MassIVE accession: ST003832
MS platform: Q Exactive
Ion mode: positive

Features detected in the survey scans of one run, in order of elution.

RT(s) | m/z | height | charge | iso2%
289 | 586.141 | 5.9e4 | - | -
289 | 187.108 | 5.6e4 | - | -
291 | 449.049 | 2.6e5 | - | -
291 | 540.137 | 2.2e5 | - | -
291 | 103.039 | 1.8e5 | - | -
291 | 321.081 | 9.8e4 | - | -
291 | 380.099 | 9.2e4 | - | -
291 | 147.092 | 8.1e4 | - | -
291 | 190.050 | 6.4e4 | - | -
291 | 230.066 | 6.2e4 | - | -
291 | 568.132 | 5.8e4 | - | -
291 | 420.094 | 5.8e4 | - | -
292 | 200.176 | 2.9e5 | - | -
292 | 553.121 | 5.3e4 | - | -
294 | 202.071 | 4.4e5 | - | -
294 | 267.008 | 2.1e5 | - | -
294 | 194.085 | 1.7e5 | - | -
294 | 343.063 | 1.2e5 | - | -
294 | 85.028 | 8.7e4 | - | -
294 | 539.141 | 5.9e4 | - | -
294 | 529.096 | 5.8e4 | - | -
294 | 215.103 | 4.9e4 | - | -
295 | 455.058 | 2.3e5 | - | -
295 | 348.092 | 1.4e5 | - | -
295 | 429.081 | 6.9e4 | - | -
295 | 142.050 | 6.7e4 | - | -
295 | 584.163 | 6.4e4 | - | -
297 | 415.065 | 1.9e5 | - | -
297 | 450.053 | 5.2e4 | - | -
298 | 155.082 | 2.1e5 | - | -
298 | 164.144 | 8.0e4 | - | -
298 | 229.082 | 6.8e4 | - | -
298 | 448.053 | 6.5e4 | - | -
298 | 158.081 | 3.9e4 | - | -
300 | 540.173 | 7.5e4 | - | -
300 | 179.068 | 7.1e4 | - | -
300 | 142.086 | 7.0e4 | - | -
300 | 538.161 | 5.7e4 | - | -
300 | 294.154 | 5.7e4 | - | -
300 | 415.211 | 4.8e4 | - | -
301 | 221.113 | 2.0e5 | - | -
301 | 209.092 | 1.8e5 | - | -
301 | 118.066 | 1.1e5 | - | -
301 | 248.076 | 1.0e5 | - | -
301 | 170.118 | 8.1e4 | - | -
301 | 581.200 | 6.9e4 | - | -
301 | 466.200 | 6.2e4 | - | -
301 | 137.071 | 6.1e4 | - | -
301 | 545.212 | 5.9e4 | - | -
301 | 564.170 | 5.6e4 | - | -
301 | 180.095 | 5.6e4 | - | -
301 | 126.066 | 5.5e4 | - | -
303 | 111.055 | 2.9e5 | - | -
303 | 129.066 | 2.8e5 | - | -
303 | 525.182 | 2.8e5 | - | -
303 | 615.228 | 9.8e4 | - | -
303 | 532.199 | 9.1e4 | - | -
303 | 229.199 | 7.1e4 | - | -
303 | 561.205 | 6.4e4 | - | -
303 | 491.060 | 6.0e4 | - | -
303 | 123.092 | 4.7e4 | - | -
304 | 583.203 | 2.1e5 | - | -
304 | 514.158 | 1.3e5 | - | -
304 | 512.178 | 1.1e5 | - | -
304 | 193.134 | 5.4e4 | - | -
304 | 537.198 | 5.1e4 | - | -
306 | 523.182 | 3.2e5 | - | -
306 | 538.194 | 1.9e5 | 1 | -
306 | 747.318 | 1.8e5 | 1 | -
306 | 166.098 | 1.7e5 | - | -
306 | 673.282 | 1.7e5 | 1 | -
306 | 530.199 | 1.3e5 | - | -
306 | 132.066 | 1.1e5 | - | -
306 | 298.096 | 1.0e5 | - | -
306 | 715.292 | 6.7e4 | - | -
306 | 734.307 | 5.0e4 | - | -
306 | 139.163 | 4.7e4 | - | -
306 | 198.149 | 4.3e4 | - | -
307 | 616.225 | 3.3e5 | 1 | -
307 | 552.173 | 1.9e5 | - | -
307 | 623.242 | 1.4e5 | - | -
307 | 680.299 | 1.3e5 | 1 | -
307 | 554.189 | 1.2e5 | - | -
307 | 496.147 | 7.8e4 | - | -
307 | 566.188 | 6.9e4 | - | -
307 | 633.251 | 6.0e4 | - | -
307 | 217.107 | 5.6e4 | - | -
307 | 619.235 | 5.0e4 | - | -
307 | 465.152 | 5.0e4 | - | -
307 | 490.155 | 4.6e4 | - | -
307 | 270.315 | 4.4e4 | - | -
307 | 228.232 | 4.3e4 | - | -
309 | 548.210 | 3.0e5 | - | -
309 | 591.216 | 2.7e5 | 1 | -
309 | 754.336 | 1.6e5 | - | -
309 | 208.154 | 8.0e4 | - | -
309 | 237.170 | 7.2e4 | - | -
309 | 526.183 | 6.6e4 | - | -
309 | 193.144 | 5.7e4 | - | -
309 | 551.177 | 5.7e4 | - | -
